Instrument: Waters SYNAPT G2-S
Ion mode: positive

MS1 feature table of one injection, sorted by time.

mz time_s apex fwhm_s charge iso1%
149.908 14 3.8e2 22 - -
274.092 45 1.3e3 12 - -
183.076 45 7.1e2 32 - -
138.091 50 1.1e3 20 - -
155.045 50 9.2e2 20 - -
114.092 50 8.6e2 20 - -
226.069 53 1.6e3 25 - -
341.047 53 1.1e3 20 - -
299.932 53 9.9e2 15 - -
191.045 53 9.8e2 25 - -
265.087 53 8.1e2 16 - -
187.108 53 6.4e2 20 - -
129.018 53 6.0e2 15 - -
150.019 53 5.0e2 15 - -
408.050 53 4.7e2 15 - -
202.108 53 4.6e2 20 - -
313.063 57 1.6e3 15 - -
297.108 57 1.5e3 20 - -
250.038 57 1.2e3 15 - -
186.022 57 1.2e3 20 - -
186.992 57 8.2e2 12 - -
208.097 57 7.7e2 28 - -
173.056 57 7.7e2 20 - -
101.977 57 6.2e2 16 - -
186.077 57 5.0e2 28 - -
131.951 57 3.9e2 44 - -
136.922 57 3.2e2 40 - -
180.052 62 1.6e3 16 - -
197.006 62 1.2e3 16 - -
378.139 62 7.3e2 23 - -
124.991 62 7.2e2 20 - -
168.981 62 6.2e2 28 - -
100.076 65 1.6e3 56 - -
157.014 65 1.5e3 20 - -
258.062 65 1.2e3 13 - -
143.034 65 1.1e3 28 - -
227.139 65 9.5e2 16 - -
177.066 65 9.4e2 23 - -
283.166 65 6.4e2 16 - -
295.086 65 5.9e2 23 - -
183.066 65 4.9e2 28 - -
206.044 65 4.3e2 40 - -
182.117 65 2.6e2 20 - -
213.124 70 1.4e3 31 - -
281.075 70 9.9e2 33 - -
230.081 70 8.0e2 21 - -
332.112 70 6.3e2 16 - -
186.111 70 3.8e2 24 - -
280.097 70 3.2e2 41 - -
236.092 70 3.1e2 20 - -
198.075 73 1.2e3 24 - -
303.070 73 1.0e3 16 - -
149.071 73 9.5e2 20 - -
184.097 73 8.4e2 20 - -
289.089 73 7.2e2 20 - -
121.077 73 5.6e2 15 - -
186.149 73 4.2e2 16 - -
158.962 73 3.6e2 28 - -
308.086 73 3.4e2 16 - -
177.958 73 2.9e2 40 - -
230.102 78 1.6e3 24 - -
229.032 78 1.4e3 24 - -
163.087 78 1.0e3 15 - -
167.084 78 9.4e2 28 - -
237.085 78 5.2e2 28 - -
347.033 78 4.9e2 23 - -
186.055 78 4.9e2 31 - -
113.964 81 1.2e3 53 - -
151.040 81 1.0e3 16 - -
143.002 81 8.2e2 15 - -
413.265 81 6.9e2 31 - -
190.933 81 6.9e2 33 - -
159.957 81 6.7e2 33 - -
144.993 81 5.2e2 28 - -
115.967 81 3.8e2 36 - -
110.010 81 3.5e2 31 - -
137.988 85 1.2e3 53 - -
210.076 85 1.0e3 28 - -
261.096 85 8.3e2 43 - -
193.931 85 4.7e2 31 - -
139.989 85 3.7e2 36 - -
309.083 85 3.0e2 23 - -
170.997 85 3.0e2 33 - -
191.941 85 2.4e2 20 - -
232.063 89 1.6e3 57 - -
195.913 89 1.3e3 31 - -
148.040 89 1.2e3 28 - -
164.986 89 8.2e2 12 - -
141.959 89 8.1e2 49 - -
166.123 89 7.5e2 15 - -
126.972 89 5.7e2 44 - -
125.987 89 5.2e2 41 - -
273.095 89 4.9e2 33 - -
236.939 89 4.8e2 33 - -
112.957 89 4.2e2 28 - -
205.052 93 1.5e3 28 - -
155.082 93 1.4e3 25 - -
295.090 93 9.5e2 28 - -
269.159 93 8.8e2 20 - -
151.923 93 6.9e2 28 - -
